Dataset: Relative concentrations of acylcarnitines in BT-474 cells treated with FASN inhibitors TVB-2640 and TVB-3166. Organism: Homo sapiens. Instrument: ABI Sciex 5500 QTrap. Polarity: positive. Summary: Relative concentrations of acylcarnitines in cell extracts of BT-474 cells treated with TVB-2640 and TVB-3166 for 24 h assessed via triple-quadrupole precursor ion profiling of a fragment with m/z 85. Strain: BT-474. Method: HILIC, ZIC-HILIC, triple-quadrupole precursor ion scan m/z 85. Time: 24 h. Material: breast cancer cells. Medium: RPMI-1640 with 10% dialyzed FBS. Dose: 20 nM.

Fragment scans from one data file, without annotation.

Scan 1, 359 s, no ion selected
very strong (> 60 %) | 198.2, 308.9, 309.2
strong (25–60 %) | 252.2
medium (5–25 %) | 197.8, 234.4, 250.9, 251.8, 252.8, 253.2, 305.9, 306.1, 306.5, 309.7, 309.9, 310.2, 323.0, 323.4

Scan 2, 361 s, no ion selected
very strong (> 60 %) | 309.0, 309.3
strong (25–60 %) | 197.8, 198.1, 308.7
medium (5–25 %) | 198.4, 199.3, 233.9, 252.0, 252.3, 305.9, 306.1, 306.3, 308.0, 309.7, 310.2, 323.3, 324.2

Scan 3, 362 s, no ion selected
very strong (> 60 %) | 308.9, 309.2
strong (25–60 %) | 198.0, 198.2, 198.4, 306.1, 306.3
medium (5–25 %) | 220.2, 220.4, 251.9, 252.1, 259.1, 308.1, 310.0, 310.2, 322.8, 323.4, 339.8

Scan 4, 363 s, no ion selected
very strong (> 60 %) | 309.0, 309.2
medium (5–25 %) | 197.9, 198.1, 198.4, 204.1, 220.1, 233.7, 234.4, 252.1, 305.7, 306.0, 306.2, 306.4, 310.3, 322.8, 323.1, 340.0

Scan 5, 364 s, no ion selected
very strong (> 60 %) | 308.9, 309.2
strong (25–60 %) | 198.1, 198.3, 305.9
medium (5–25 %) | 197.9, 220.0, 305.7, 306.2, 306.4, 308.1, 310.4, 311.0, 323.0, 323.2, 339.7, 340.1, 340.3

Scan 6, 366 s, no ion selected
very strong (> 60 %) | 308.9, 309.2
strong (25–60 %) | 198.2
medium (5–25 %) | 202.2, 219.9, 305.9, 306.1, 306.3, 307.8, 308.1, 308.4, 309.7, 309.9, 311.0, 322.9, 323.1, 339.9, 340.1

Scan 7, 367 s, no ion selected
very strong (> 60 %) | 308.8, 309.1
strong (25–60 %) | 198.2, 306.3
medium (5–25 %) | 197.8, 220.0, 220.3, 286.3, 305.8, 306.1, 306.9, 307.2, 311.0, 323.1, 338.0, 339.7, 339.9, 340.2

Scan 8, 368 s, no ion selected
very strong (> 60 %) | 309.0, 309.3
strong (25–60 %) | 197.9, 198.2
medium (5–25 %) | 191.5, 193.0, 198.4, 202.2, 219.9, 220.2, 305.8, 306.1, 306.2, 308.1, 310.0, 310.3, 340.0, 341.0

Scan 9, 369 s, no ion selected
very strong (> 60 %) | 197.9, 198.2, 308.8, 309.0
strong (25–60 %) | 197.7, 220.2, 306.2, 309.3, 309.5, 323.0, 323.2
medium (5–25 %) | 193.0, 231.3, 252.2, 305.8, 308.0, 310.1, 340.2

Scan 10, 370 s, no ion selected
very strong (> 60 %) | 198.0, 198.4, 309.0, 309.2
strong (25–60 %) | 305.7, 306.2, 309.4, 340.0, 340.2, 340.4
medium (5–25 %) | 204.4, 217.3, 220.2, 273.3, 308.0, 308.2, 339.2, 340.9

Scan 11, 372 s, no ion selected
very strong (> 60 %) | 198.1, 309.2
strong (25–60 %) | 197.9, 198.4, 227.9, 306.0, 308.8, 309.1
medium (5–25 %) | 190.8, 202.5, 223.2, 224.1, 229.8, 280.8, 310.2, 322.1, 340.3, 340.4

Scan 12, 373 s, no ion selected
very strong (> 60 %) | 198.1, 198.3
strong (25–60 %) | 197.8, 252.0, 308.8, 309.0, 339.9
medium (5–25 %) | 189.0, 226.9, 236.0, 286.9, 296.1, 305.8, 309.2, 309.5, 340.1, 340.3, 356.3
